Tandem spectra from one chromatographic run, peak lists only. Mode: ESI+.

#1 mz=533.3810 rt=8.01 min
156.9478 Th, 26;
191.0736 Th, 25;
219.0968 Th, 31;
226.9572 Th, 27;
249.1112 Th, 59;
275.1187 Th, 29;
275.1563 Th, 24;
279.1566 Th, 32;
531.3695 Th, 37;
533.3802 Th, 1000

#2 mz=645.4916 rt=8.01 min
226.9442 Th, 28;
317.1770 Th, 24;
347.2195 Th, 36;
375.2551 Th, 24;
387.2059 Th, 30;
445.3203 Th, 27;
624.7668 Th, 29;
642.4245 Th, 24;
643.4685 Th, 73;
645.4896 Th, 1000

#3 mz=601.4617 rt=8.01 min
195.9222 Th, 23;
279.1813 Th, 23;
333.1703 Th, 30;
345.2051 Th, 102;
346.2090 Th, 39;
458.2912 Th, 23;
533.3782 Th, 83;
534.3748 Th, 31;
598.8732 Th, 23;
601.4633 Th, 1000

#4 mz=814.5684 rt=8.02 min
215.1827 Th, 59;
226.9518 Th, 109;
336.7172 Th, 58;
362.9289 Th, 73;
371.3020 Th, 55;
477.3594 Th, 86;
743.5709 Th, 59;
811.5648 Th, 103;
812.5595 Th, 125;
814.5696 Th, 1000

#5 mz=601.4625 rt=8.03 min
226.9615 Th, 32;
234.2059 Th, 20;
249.1149 Th, 20;
289.1522 Th, 20;
294.9390 Th, 24;
345.2032 Th, 30;
533.3741 Th, 82;
534.3843 Th, 21;
599.4445 Th, 75;
601.4603 Th, 1000

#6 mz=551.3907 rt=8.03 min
150.1303 Th, 37;
196.7631 Th, 36;
239.1269 Th, 135;
266.9809 Th, 36;
276.0366 Th, 40;
524.3423 Th, 40;
548.4025 Th, 55;
549.3580 Th, 126;
549.4029 Th, 98;
551.3894 Th, 1000

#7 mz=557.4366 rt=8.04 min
141.0550 Th, 28;
261.1487 Th, 26;
266.0785 Th, 20;
301.1374 Th, 32;
303.1554 Th, 24;
373.2846 Th, 26;
377.3061 Th, 28;
413.1630 Th, 22;
555.4081 Th, 42;
557.4374 Th, 1000

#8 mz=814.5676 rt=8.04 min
267.2344 Th, 62;
351.2121 Th, 74;
515.3161 Th, 72;
534.3544 Th, 59;
534.3862 Th, 68;
812.4621 Th, 67;
812.5506 Th, 66;
812.5999 Th, 60;
812.6198 Th, 66;
814.5667 Th, 1000

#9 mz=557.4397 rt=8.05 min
107.0879 Th, 26;
123.0423 Th, 26;
167.1089 Th, 27;
216.9247 Th, 25;
224.7997 Th, 25;
301.1408 Th, 137;
303.1591 Th, 32;
311.0643 Th, 25;
317.1786 Th, 30;
557.4387 Th, 1000

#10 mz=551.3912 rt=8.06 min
239.1239 Th, 187;
240.1253 Th, 65;
273.1662 Th, 68;
279.0586 Th, 65;
295.1509 Th, 131;
298.3440 Th, 72;
313.2751 Th, 82;
548.3925 Th, 79;
549.4065 Th, 85;
551.3912 Th, 1000

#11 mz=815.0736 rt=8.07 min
289.1395 Th, 63;
485.2822 Th, 53;
533.3719 Th, 49;
748.5191 Th, 61;
770.4655 Th, 52;
811.5779 Th, 82;
812.5398 Th, 124;
812.5929 Th, 102;
813.5668 Th, 203;
815.0745 Th, 1000

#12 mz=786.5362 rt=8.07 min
191.0352 Th, 109;
205.0864 Th, 79;
226.9601 Th, 94;
471.3578 Th, 84;
517.3690 Th, 99;
719.4814 Th, 92;
783.5698 Th, 239;
783.6210 Th, 95;
784.5369 Th, 131;
786.5396 Th, 1000

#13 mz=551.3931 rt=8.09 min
105.0679 Th, 159;
239.1286 Th, 220;
299.1486 Th, 149;
415.2752 Th, 240;
416.2767 Th, 164;
532.3759 Th, 151;
545.2625 Th, 149;
549.3917 Th, 245;
549.4219 Th, 220;
551.3918 Th, 1000

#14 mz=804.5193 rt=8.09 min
226.9536 Th, 226;
261.1407 Th, 247;
365.1333 Th, 262;
503.3185 Th, 355;
512.6820 Th, 229;
547.3470 Th, 237;
736.5386 Th, 1000;
737.5386 Th, 491;
801.5599 Th, 462;
802.5766 Th, 383

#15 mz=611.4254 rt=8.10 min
205.0987 Th, 10;
359.2023 Th, 11;
566.3186 Th, 9;
608.4130 Th, 11;
608.4490 Th, 16;
608.7532 Th, 49;
609.0887 Th, 66;
609.4233 Th, 60;
609.7458 Th, 21;
611.4251 Th, 1000

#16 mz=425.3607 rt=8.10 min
93.0717 Th, 101;
109.1027 Th, 60;
123.1132 Th, 60;
133.1017 Th, 105;
142.0850 Th, 63;
175.1516 Th, 67;
393.3452 Th, 85;
411.3716 Th, 149;
415.6790 Th, 63;
425.3603 Th, 1000

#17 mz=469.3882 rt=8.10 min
105.0760 Th, 114;
129.9987 Th, 123;
197.9722 Th, 82;
270.2576 Th, 104;
271.7011 Th, 112;
327.8238 Th, 114;
369.2140 Th, 89;
467.3269 Th, 85;
467.3889 Th, 108;
469.3876 Th, 1000

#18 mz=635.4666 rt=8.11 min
147.1228 Th, 126;
158.9628 Th, 197;
203.1765 Th, 135;
211.0951 Th, 458;
223.0965 Th, 124;
226.9552 Th, 484;
391.3081 Th, 133;
559.4280 Th, 124;
633.4366 Th, 1000;
635.4643 Th, 932

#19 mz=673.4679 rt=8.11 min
261.1396 Th, 240;
317.1722 Th, 454;
318.1769 Th, 132;
417.2238 Th, 293;
418.2311 Th, 149;
419.2391 Th, 241;
533.3795 Th, 153;
671.4501 Th, 219;
671.4972 Th, 204;
673.4688 Th, 1000

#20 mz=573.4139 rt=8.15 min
125.1003 Th, 36;
134.8902 Th, 25;
315.1566 Th, 59;
317.1733 Th, 1000;
318.1777 Th, 263;
319.1806 Th, 44;
320.2041 Th, 27;
379.3390 Th, 23;
571.4064 Th, 54;
573.4130 Th, 274

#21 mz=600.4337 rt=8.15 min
173.1561 Th, 480;
317.1737 Th, 471;
317.2054 Th, 248;
318.1856 Th, 319;
345.2015 Th, 1000;
346.2045 Th, 269;
370.2604 Th, 263;
487.3193 Th, 263;
598.4588 Th, 238;
600.4352 Th, 533

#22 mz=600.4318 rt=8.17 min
173.1572 Th, 416;
185.1367 Th, 204;
226.9499 Th, 193;
233.0854 Th, 187;
317.1716 Th, 684;
319.1470 Th, 183;
345.2010 Th, 1000;
485.3390 Th, 183;
597.4194 Th, 183;
600.4327 Th, 191

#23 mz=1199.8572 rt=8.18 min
158.9674 Th, 65;
265.9571 Th, 91;
266.9622 Th, 68;
357.2984 Th, 74;
381.9562 Th, 69;
430.9167 Th, 90;
673.4478 Th, 70;
868.0346 Th, 72;
959.5259 Th, 67;
1199.8571 Th, 1000

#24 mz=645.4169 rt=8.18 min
207.1103 Th, 94;
319.1831 Th, 123;
347.2207 Th, 134;
361.1875 Th, 126;
365.1324 Th, 93;
611.4246 Th, 1000;
611.9265 Th, 691;
612.4211 Th, 515;
642.4459 Th, 130;
643.4609 Th, 439

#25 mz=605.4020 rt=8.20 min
133.0669 Th, 229;
225.0713 Th, 203;
226.9543 Th, 189;
433.2561 Th, 198;
487.3211 Th, 198;
489.3214 Th, 226;
493.2716 Th, 418;
545.3832 Th, 404;
603.4227 Th, 308;
605.4050 Th, 1000

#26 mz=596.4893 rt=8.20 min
168.0355 Th, 163;
207.1017 Th, 132;
226.9621 Th, 216;
279.1914 Th, 137;
317.1735 Th, 1000;
318.1751 Th, 280;
387.2714 Th, 159;
593.4182 Th, 245;
594.4309 Th, 364;
596.4838 Th, 126

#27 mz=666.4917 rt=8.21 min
226.9559 Th, 304;
365.1318 Th, 271;
379.2408 Th, 185;
383.2242 Th, 271;
411.3514 Th, 298;
477.3775 Th, 185;
642.4247 Th, 182;
663.4858 Th, 964;
664.4670 Th, 485;
666.4869 Th, 1000

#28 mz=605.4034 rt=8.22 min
161.0585 Th, 236;
207.0631 Th, 245;
225.0797 Th, 273;
319.1456 Th, 313;
333.1660 Th, 307;
433.2587 Th, 402;
545.3826 Th, 374;
546.3824 Th, 233;
603.4266 Th, 580;
605.4077 Th, 1000

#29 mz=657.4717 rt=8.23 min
233.0780 Th, 273;
373.2046 Th, 203;
375.1709 Th, 166;
399.2115 Th, 343;
401.2326 Th, 897;
402.2320 Th, 191;
469.3528 Th, 166;
655.4548 Th, 212;
655.4961 Th, 183;
657.4716 Th, 1000

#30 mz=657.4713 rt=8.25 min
99.0502 Th, 179;
241.1477 Th, 268;
317.1667 Th, 321;
375.2159 Th, 209;
399.2260 Th, 279;
400.2158 Th, 187;
401.2263 Th, 975;
654.5596 Th, 170;
655.4409 Th, 542;
657.4785 Th, 1000

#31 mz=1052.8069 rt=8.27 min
226.9529 Th, 61;
317.1726 Th, 51;
447.2836 Th, 29;
537.3976 Th, 1000;
538.3997 Th, 377;
539.4056 Th, 141;
540.4131 Th, 49;
541.4020 Th, 30;
1049.6899 Th, 31;
1050.5966 Th, 44

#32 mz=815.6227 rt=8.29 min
182.0951 Th, 49;
431.2306 Th, 57;
456.2382 Th, 49;
531.3683 Th, 56;
537.3843 Th, 56;
785.0560 Th, 53;
811.5900 Th, 79;
812.5815 Th, 53;
813.5693 Th, 123;
815.6165 Th, 1000

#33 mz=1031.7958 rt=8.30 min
226.9550 Th, 334;
233.1169 Th, 790;
517.3849 Th, 1000;
518.3881 Th, 282;
519.3998 Th, 818;
520.4281 Th, 276;
535.3924 Th, 271;
537.3986 Th, 729;
675.4921 Th, 227;
1029.6840 Th, 290

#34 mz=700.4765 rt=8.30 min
226.9523 Th, 324;
262.2500 Th, 322;
362.9223 Th, 272;
417.2229 Th, 315;
419.2412 Th, 298;
500.4825 Th, 227;
518.4880 Th, 227;
697.4932 Th, 230;
698.5009 Th, 177;
700.4746 Th, 1000

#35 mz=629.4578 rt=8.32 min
173.1587 Th, 455;
185.1363 Th, 365;
235.1304 Th, 372;
347.2271 Th, 252;
375.2089 Th, 293;
427.3052 Th, 286;
544.3846 Th, 248;
626.4377 Th, 323;
627.4607 Th, 1000;
629.4612 Th, 790

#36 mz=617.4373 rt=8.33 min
240.9617 Th, 65;
243.1387 Th, 57;
315.1588 Th, 54;
331.1521 Th, 64;
333.1675 Th, 372;
334.1734 Th, 129;
409.1362 Th, 59;
614.4258 Th, 54;
615.4239 Th, 83;
617.4389 Th, 1000

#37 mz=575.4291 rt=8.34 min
219.1035 Th, 118;
293.1676 Th, 125;
317.1686 Th, 264;
319.1901 Th, 1000;
320.1911 Th, 129;
375.6757 Th, 118;
416.3266 Th, 156;
573.4176 Th, 393;
573.4774 Th, 144;
575.4351 Th, 770

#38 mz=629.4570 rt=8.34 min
173.1549 Th, 559;
314.2073 Th, 448;
345.2058 Th, 883;
347.2215 Th, 487;
361.1980 Th, 584;
429.2653 Th, 500;
430.2856 Th, 682;
626.4221 Th, 552;
626.9268 Th, 442;
627.4601 Th, 1000

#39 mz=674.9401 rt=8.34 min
265.9636 Th, 159;
365.1386 Th, 94;
417.2234 Th, 141;
537.3896 Th, 122;
640.4464 Th, 1000;
640.9435 Th, 892;
641.4440 Th, 321;
641.9465 Th, 110;
671.4768 Th, 89;
672.4566 Th, 98

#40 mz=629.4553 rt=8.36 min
115.1098 Th, 798;
173.1524 Th, 557;
185.1355 Th, 1000;
214.1677 Th, 731;
243.1774 Th, 765;
345.2021 Th, 805;
429.2806 Th, 563;
543.3911 Th, 705;
626.4194 Th, 557;
626.9244 Th, 577

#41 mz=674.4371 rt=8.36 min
226.9500 Th, 84;
265.9599 Th, 112;
417.2282 Th, 106;
537.3983 Th, 90;
640.4440 Th, 973;
640.9452 Th, 1000;
641.4470 Th, 308;
641.9491 Th, 122;
671.4613 Th, 92;
671.4728 Th, 120

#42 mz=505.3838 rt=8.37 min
91.1250 Th, 63;
145.1059 Th, 85;
149.0510 Th, 68;
160.9741 Th, 64;
167.0883 Th, 75;
179.0462 Th, 64;
335.0411 Th, 63;
493.7024 Th, 98;
503.3233 Th, 90;
505.3832 Th, 1000

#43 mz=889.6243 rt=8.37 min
158.9641 Th, 455;
191.1774 Th, 224;
265.9585 Th, 262;
377.2146 Th, 266;
533.3383 Th, 231;
703.4984 Th, 214;
843.5521 Th, 224;
886.6038 Th, 459;
887.6362 Th, 597;
889.6256 Th, 1000

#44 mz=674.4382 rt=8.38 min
158.9648 Th, 109;
265.9618 Th, 131;
417.2264 Th, 189;
640.4440 Th, 1000;
640.9464 Th, 931;
641.4501 Th, 658;
641.9415 Th, 125;
671.4525 Th, 160;
671.4945 Th, 139;
672.4938 Th, 95

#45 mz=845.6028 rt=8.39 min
412.2921 Th, 77;
530.3580 Th, 105;
589.3683 Th, 79;
589.4373 Th, 84;
758.5466 Th, 83;
841.6081 Th, 94;
842.5910 Th, 107;
843.5868 Th, 214;
844.0867 Th, 144;
845.5986 Th, 1000

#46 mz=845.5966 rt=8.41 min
197.9850 Th, 125;
253.1474 Th, 193;
449.2571 Th, 136;
587.3495 Th, 152;
841.6497 Th, 125;
842.5876 Th, 239;
842.6316 Th, 187;
843.5886 Th, 519;
844.0867 Th, 222;
845.5948 Th, 1000

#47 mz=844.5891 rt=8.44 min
60.9593 Th, 459;
265.9608 Th, 1000;
436.4320 Th, 492;
473.2679 Th, 492;
485.3524 Th, 566;
524.3212 Th, 525;
790.4576 Th, 476;
841.5723 Th, 976;
842.5703 Th, 860;
842.6387 Th, 492

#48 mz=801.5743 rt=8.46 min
131.0810 Th, 356;
226.9554 Th, 908;
448.2410 Th, 356;
517.2917 Th, 558;
520.3032 Th, 385;
561.4200 Th, 396;
661.4795 Th, 431;
799.5369 Th, 1000;
799.5787 Th, 821;
799.6208 Th, 373

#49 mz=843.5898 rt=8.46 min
226.9526 Th, 343;
265.9603 Th, 263;
289.1662 Th, 183;
429.2786 Th, 196;
777.5261 Th, 192;
839.5723 Th, 250;
840.5486 Th, 183;
841.5643 Th, 359;
841.5930 Th, 336;
843.5828 Th, 1000

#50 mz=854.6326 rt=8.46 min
201.0597 Th, 122;
319.1928 Th, 181;
379.2055 Th, 120;
485.3691 Th, 122;
569.3647 Th, 167;
572.3291 Th, 138;
599.3966 Th, 181;
783.5394 Th, 129;
852.6028 Th, 208;
854.6315 Th, 1000

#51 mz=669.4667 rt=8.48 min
226.9503 Th, 88;
265.9637 Th, 68;
311.2880 Th, 59;
417.2237 Th, 136;
640.4307 Th, 59;
640.9428 Th, 86;
666.1054 Th, 71;
667.4625 Th, 75;
667.4979 Th, 102;
669.4673 Th, 1000

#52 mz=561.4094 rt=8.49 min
249.1061 Th, 79;
309.8244 Th, 43;
351.1766 Th, 49;
466.0720 Th, 46;
493.3936 Th, 46;
517.3289 Th, 45;
559.4018 Th, 47;
559.4896 Th, 59;
559.8631 Th, 46;
561.4105 Th, 1000

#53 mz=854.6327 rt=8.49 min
158.9603 Th, 284;
200.9521 Th, 347;
226.9487 Th, 298;
249.1448 Th, 329;
265.9626 Th, 387;
575.4014 Th, 267;
851.6102 Th, 262;
852.6664 Th, 449;
853.0683 Th, 320;
854.6332 Th, 1000

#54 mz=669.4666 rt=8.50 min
158.9682 Th, 30;
226.9507 Th, 112;
265.9627 Th, 51;
361.2277 Th, 34;
417.2212 Th, 47;
666.4553 Th, 33;
667.1210 Th, 31;
667.4850 Th, 32;
667.8007 Th, 36;
669.4653 Th, 1000

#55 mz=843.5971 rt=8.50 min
178.0887 Th, 114;
226.9511 Th, 152;
265.9730 Th, 130;
431.9161 Th, 138;
775.5218 Th, 113;
780.5507 Th, 154;
839.5241 Th, 130;
840.5818 Th, 150;
841.5844 Th, 208;
843.5875 Th, 1000

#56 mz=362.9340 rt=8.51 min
154.0272 Th, 291;
158.9647 Th, 817;
226.9515 Th, 1000;
243.0949 Th, 331;
249.1572 Th, 318;
297.1673 Th, 304;
360.2062 Th, 291;
361.1942 Th, 399;
361.2397 Th, 453;
361.2734 Th, 567

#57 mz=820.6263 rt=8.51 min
158.9610 Th, 261;
226.9527 Th, 509;
294.9503 Th, 278;
688.4791 Th, 230;
695.9614 Th, 203;
757.5610 Th, 265;
817.5585 Th, 271;
817.6083 Th, 196;
818.5581 Th, 512;
820.6228 Th, 1000

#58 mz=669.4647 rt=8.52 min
158.9599 Th, 13;
226.9523 Th, 34;
311.2915 Th, 10;
385.1944 Th, 14;
635.4520 Th, 10;
647.4636 Th, 12;
666.4828 Th, 19;
667.1241 Th, 22;
667.4644 Th, 18;
669.4640 Th, 1000

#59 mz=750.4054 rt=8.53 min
226.9471 Th, 159;
315.0555 Th, 127;
387.2046 Th, 120;
693.3476 Th, 194;
695.3378 Th, 150;
709.3782 Th, 1000;
710.3802 Th, 382;
711.3771 Th, 583;
712.3811 Th, 352;
747.5392 Th, 176

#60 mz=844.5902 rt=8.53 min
158.9663 Th, 118;
226.9473 Th, 120;
325.1525 Th, 114;
368.9525 Th, 125;
469.9194 Th, 111;
781.5795 Th, 123;
841.5793 Th, 112;
842.5909 Th, 314;
843.0447 Th, 138;
844.5867 Th, 1000

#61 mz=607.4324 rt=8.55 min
121.0673 Th, 135;
158.9576 Th, 125;
167.0831 Th, 127;
226.9543 Th, 247;
239.1252 Th, 117;
281.1483 Th, 117;
282.3130 Th, 115;
312.1733 Th, 145;
605.4366 Th, 576;
607.4327 Th, 1000

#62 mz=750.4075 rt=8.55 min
655.3198 Th, 74;
669.9634 Th, 103;
693.3508 Th, 174;
694.3493 Th, 114;
695.3510 Th, 86;
709.3818 Th, 1000;
710.3847 Th, 298;
711.3805 Th, 407;
712.3766 Th, 161;
748.5226 Th, 139

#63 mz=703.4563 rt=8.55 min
226.9510 Th, 415;
365.1379 Th, 124;
417.2334 Th, 146;
607.3893 Th, 134;
663.4562 Th, 251;
669.4630 Th, 1000;
669.9669 Th, 844;
670.4651 Th, 214;
670.9725 Th, 98;
701.4976 Th, 343

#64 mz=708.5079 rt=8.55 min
327.0785 Th, 419;
383.1399 Th, 729;
439.2036 Th, 633;
495.2637 Th, 1000;
496.2682 Th, 787;
551.3275 Th, 541;
607.3912 Th, 824;
608.3882 Th, 399;
663.4518 Th, 558;
705.4714 Th, 424

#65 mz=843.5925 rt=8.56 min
226.9483 Th, 134;
233.1183 Th, 61;
265.9615 Th, 80;
362.9307 Th, 56;
433.2141 Th, 75;
739.5206 Th, 56;
775.5429 Th, 54;
807.1534 Th, 57;
841.5767 Th, 195;
843.5879 Th, 1000

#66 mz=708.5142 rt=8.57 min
251.0514 Th, 182;
383.1393 Th, 428;
439.2036 Th, 539;
495.2660 Th, 1000;
496.2680 Th, 273;
551.3278 Th, 531;
552.3351 Th, 211;
607.3864 Th, 680;
608.4012 Th, 190;
663.4562 Th, 219

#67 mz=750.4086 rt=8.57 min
331.1458 Th, 94;
487.1824 Th, 82;
693.3502 Th, 250;
694.3511 Th, 104;
695.3560 Th, 145;
709.3815 Th, 1000;
710.3852 Th, 426;
711.3819 Th, 566;
712.3830 Th, 294;
748.5088 Th, 105

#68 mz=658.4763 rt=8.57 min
173.1553 Th, 355;
226.9574 Th, 195;
243.1753 Th, 262;
401.2320 Th, 1000;
402.2290 Th, 430;
403.2413 Th, 235;
411.3620 Th, 202;
551.3308 Th, 392;
655.9467 Th, 215;
658.4731 Th, 725

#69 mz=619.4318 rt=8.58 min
209.0788 Th, 237;
225.1492 Th, 125;
227.9596 Th, 119;
275.1469 Th, 133;
570.0536 Th, 127;
582.4304 Th, 110;
596.8963 Th, 108;
603.9086 Th, 112;
617.4417 Th, 365;
619.4388 Th, 1000

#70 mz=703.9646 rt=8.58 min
226.9536 Th, 200;
495.2676 Th, 149;
551.3303 Th, 139;
607.3875 Th, 240;
663.4544 Th, 317;
664.4654 Th, 128;
669.4678 Th, 1000;
669.9655 Th, 565;
670.4738 Th, 281;
701.4990 Th, 280

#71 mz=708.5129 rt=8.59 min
383.1420 Th, 497;
439.2038 Th, 652;
440.2073 Th, 208;
495.2661 Th, 1000;
496.2678 Th, 302;
551.3290 Th, 407;
552.3302 Th, 324;
607.3920 Th, 412;
608.3900 Th, 188;
663.4572 Th, 307

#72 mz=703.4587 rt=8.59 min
226.9525 Th, 209;
495.2544 Th, 118;
551.3273 Th, 173;
607.3919 Th, 199;
663.4526 Th, 401;
669.4673 Th, 1000;
669.9674 Th, 786;
670.4675 Th, 351;
670.9761 Th, 177;
701.5013 Th, 321

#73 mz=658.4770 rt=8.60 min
173.1529 Th, 356;
174.1554 Th, 213;
231.1949 Th, 205;
401.2321 Th, 987;
402.2324 Th, 414;
495.2702 Th, 250;
551.3233 Th, 229;
654.9445 Th, 180;
655.4752 Th, 180;
658.4731 Th, 1000

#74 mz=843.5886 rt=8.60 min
226.9579 Th, 77;
378.2159 Th, 53;
430.9106 Th, 72;
469.9244 Th, 60;
557.0297 Th, 53;
839.5891 Th, 71;
840.6071 Th, 62;
841.5771 Th, 145;
841.5958 Th, 99;
843.5930 Th, 1000

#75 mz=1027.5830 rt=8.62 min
226.9521 Th, 79;
362.2422 Th, 89;
365.1354 Th, 1000;
366.1389 Th, 217;
367.2130 Th, 38;
533.2865 Th, 36;
629.3922 Th, 40;
685.4353 Th, 119;
686.4290 Th, 38;
686.5051 Th, 46

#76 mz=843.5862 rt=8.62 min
226.9554 Th, 89;
227.9623 Th, 76;
265.9617 Th, 102;
430.9150 Th, 52;
586.3426 Th, 50;
839.6052 Th, 65;
840.9683 Th, 57;
841.1010 Th, 64;
841.5895 Th, 107;
843.5919 Th, 1000

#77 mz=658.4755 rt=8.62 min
173.1535 Th, 257;
243.1834 Th, 177;
401.2302 Th, 1000;
402.2373 Th, 181;
403.2390 Th, 227;
411.3612 Th, 217;
551.3246 Th, 186;
607.3919 Th, 272;
655.4614 Th, 352;
658.4785 Th, 612

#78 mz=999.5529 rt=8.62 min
226.9510 Th, 182;
333.2028 Th, 99;
335.1775 Th, 111;
337.1041 Th, 1000;
338.1084 Th, 220;
362.9309 Th, 102;
685.4335 Th, 389;
686.4380 Th, 169;
997.6603 Th, 99;
997.7188 Th, 102

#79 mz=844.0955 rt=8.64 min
226.9513 Th, 153;
253.1716 Th, 59;
265.9583 Th, 78;
365.1420 Th, 76;
601.4371 Th, 58;
741.8749 Th, 78;
834.3540 Th, 59;
841.5764 Th, 136;
842.5712 Th, 92;
844.0931 Th, 1000

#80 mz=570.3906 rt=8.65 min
53.9903 Th, 122;
115.1212 Th, 133;
191.1726 Th, 142;
197.9732 Th, 151;
226.9532 Th, 260;
240.1596 Th, 129;
505.3969 Th, 170;
506.3844 Th, 177;
560.0410 Th, 127;
570.3889 Th, 1000

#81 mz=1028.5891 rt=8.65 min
226.9515 Th, 116;
250.9523 Th, 62;
365.1354 Th, 1000;
366.1390 Th, 232;
367.1429 Th, 62;
368.2165 Th, 64;
375.2113 Th, 86;
430.9058 Th, 71;
685.4437 Th, 65;
686.4294 Th, 85

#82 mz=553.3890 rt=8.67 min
113.0758 Th, 113;
193.1211 Th, 92;
263.1994 Th, 273;
284.9987 Th, 90;
313.1806 Th, 1000;
314.1854 Th, 175;
315.1797 Th, 138;
327.2289 Th, 96;
551.6354 Th, 125;
553.3917 Th, 646

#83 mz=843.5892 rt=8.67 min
226.9476 Th, 78;
362.9252 Th, 70;
365.1283 Th, 53;
669.4593 Th, 59;
673.5093 Th, 48;
777.5621 Th, 63;
795.1989 Th, 48;
841.5880 Th, 163;
841.6878 Th, 58;
843.5912 Th, 1000

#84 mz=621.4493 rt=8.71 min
104.1401 Th, 137;
118.8417 Th, 120;
183.0944 Th, 106;
211.0936 Th, 180;
307.1836 Th, 108;
313.1843 Th, 112;
336.1847 Th, 104;
434.3365 Th, 110;
619.4538 Th, 546;
621.4479 Th, 1000

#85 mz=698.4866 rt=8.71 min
226.9506 Th, 186;
311.2961 Th, 62;
362.9234 Th, 101;
417.2187 Th, 68;
430.9141 Th, 62;
629.4403 Th, 84;
669.4785 Th, 105;
696.5569 Th, 74;
696.6257 Th, 67;
698.4861 Th, 1000

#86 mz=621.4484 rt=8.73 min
165.0907 Th, 37;
167.1082 Th, 52;
183.0997 Th, 42;
195.0994 Th, 45;
211.0989 Th, 67;
412.3762 Th, 33;
433.3418 Th, 51;
434.3546 Th, 56;
619.4484 Th, 119;
621.4482 Th, 1000

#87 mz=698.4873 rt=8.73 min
226.9511 Th, 101;
362.9187 Th, 59;
417.2287 Th, 43;
631.4525 Th, 32;
632.4941 Th, 30;
695.4711 Th, 39;
695.5236 Th, 38;
696.5198 Th, 39;
696.8325 Th, 48;
698.4844 Th, 1000

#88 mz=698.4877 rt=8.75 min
226.9554 Th, 48;
362.9294 Th, 18;
417.2242 Th, 32;
419.2499 Th, 16;
430.9115 Th, 22;
561.4112 Th, 16;
695.5327 Th, 20;
696.5032 Th, 17;
696.8437 Th, 20;
698.4889 Th, 1000

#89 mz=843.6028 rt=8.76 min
195.1080 Th, 49;
226.9546 Th, 79;
430.9199 Th, 54;
545.4350 Th, 49;
585.3381 Th, 64;
643.4415 Th, 69;
780.4782 Th, 50;
840.6227 Th, 79;
841.5798 Th, 109;
843.5945 Th, 1000

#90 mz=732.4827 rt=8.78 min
158.9625 Th, 110;
226.9502 Th, 199;
697.4673 Th, 87;
698.4915 Th, 856;
698.9911 Th, 1000;
699.4936 Th, 404;
699.9941 Th, 312;
700.5079 Th, 109;
729.5338 Th, 146;
730.5345 Th, 125

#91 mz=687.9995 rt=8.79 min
117.0899 Th, 299;
185.1363 Th, 285;
214.1587 Th, 305;
243.1751 Th, 268;
401.2290 Th, 562;
403.2408 Th, 356;
685.4299 Th, 545;
685.5001 Th, 980;
686.1419 Th, 520;
686.4832 Th, 1000

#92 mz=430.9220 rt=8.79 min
109.1110 Th, 124;
153.1748 Th, 143;
158.9621 Th, 534;
159.9970 Th, 124;
191.1785 Th, 118;
226.9523 Th, 1000;
227.9564 Th, 129;
311.2964 Th, 393;
315.1781 Th, 126;
429.3214 Th, 124

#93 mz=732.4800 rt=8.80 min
226.9525 Th, 112;
475.2936 Th, 59;
698.4882 Th, 1000;
698.9856 Th, 720;
699.4895 Th, 391;
699.9922 Th, 217;
700.5114 Th, 55;
728.5186 Th, 45;
729.5270 Th, 82;
730.5175 Th, 66

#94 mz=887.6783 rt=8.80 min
158.9634 Th, 120;
226.9489 Th, 123;
265.9627 Th, 76;
604.3621 Th, 70;
629.3684 Th, 73;
631.4219 Th, 88;
817.5825 Th, 94;
884.5732 Th, 79;
885.6019 Th, 124;
887.6779 Th, 1000

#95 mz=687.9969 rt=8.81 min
173.1553 Th, 346;
214.1562 Th, 394;
371.2363 Th, 245;
401.2274 Th, 321;
403.2431 Th, 411;
485.3405 Th, 259;
685.4326 Th, 594;
685.4848 Th, 549;
686.1448 Th, 685;
686.4746 Th, 1000

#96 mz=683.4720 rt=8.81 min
115.1107 Th, 232;
173.1541 Th, 686;
231.1964 Th, 256;
233.1180 Th, 227;
271.9203 Th, 304;
401.2241 Th, 293;
659.4900 Th, 200;
680.5696 Th, 187;
681.4683 Th, 245;
683.4771 Th, 1000

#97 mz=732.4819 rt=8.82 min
226.9496 Th, 70;
265.9634 Th, 50;
698.4859 Th, 1000;
698.8914 Th, 49;
698.9894 Th, 743;
699.4865 Th, 311;
699.9921 Th, 141;
700.4980 Th, 78;
729.5075 Th, 81;
730.5283 Th, 57

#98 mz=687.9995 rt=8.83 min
115.1172 Th, 188;
173.1523 Th, 241;
226.9523 Th, 284;
231.1969 Th, 179;
487.3333 Th, 169;
685.4327 Th, 382;
685.4716 Th, 416;
685.4920 Th, 331;
686.1378 Th, 252;
686.4760 Th, 1000

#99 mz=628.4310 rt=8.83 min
226.9449 Th, 120;
343.1870 Th, 110;
365.1481 Th, 123;
552.4446 Th, 105;
597.9402 Th, 93;
612.9654 Th, 95;
625.4418 Th, 96;
625.4964 Th, 98;
625.6445 Th, 96;
628.4341 Th, 1000

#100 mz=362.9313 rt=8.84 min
83.8800 Th, 239;
90.9733 Th, 197;
152.0545 Th, 220;
158.9654 Th, 1000;
218.0804 Th, 197;
226.9507 Th, 550;
243.1007 Th, 459;
257.8250 Th, 193;
305.1765 Th, 197;
325.3654 Th, 206

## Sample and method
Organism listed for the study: Homo sapiens
Acquired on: maXis
Study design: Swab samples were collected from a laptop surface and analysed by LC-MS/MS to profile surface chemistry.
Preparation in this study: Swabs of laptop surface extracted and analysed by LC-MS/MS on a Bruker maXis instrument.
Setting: laptop surface
Material: laptop surface swab
Study: laptop v3
Tags: Laptop
MassIVE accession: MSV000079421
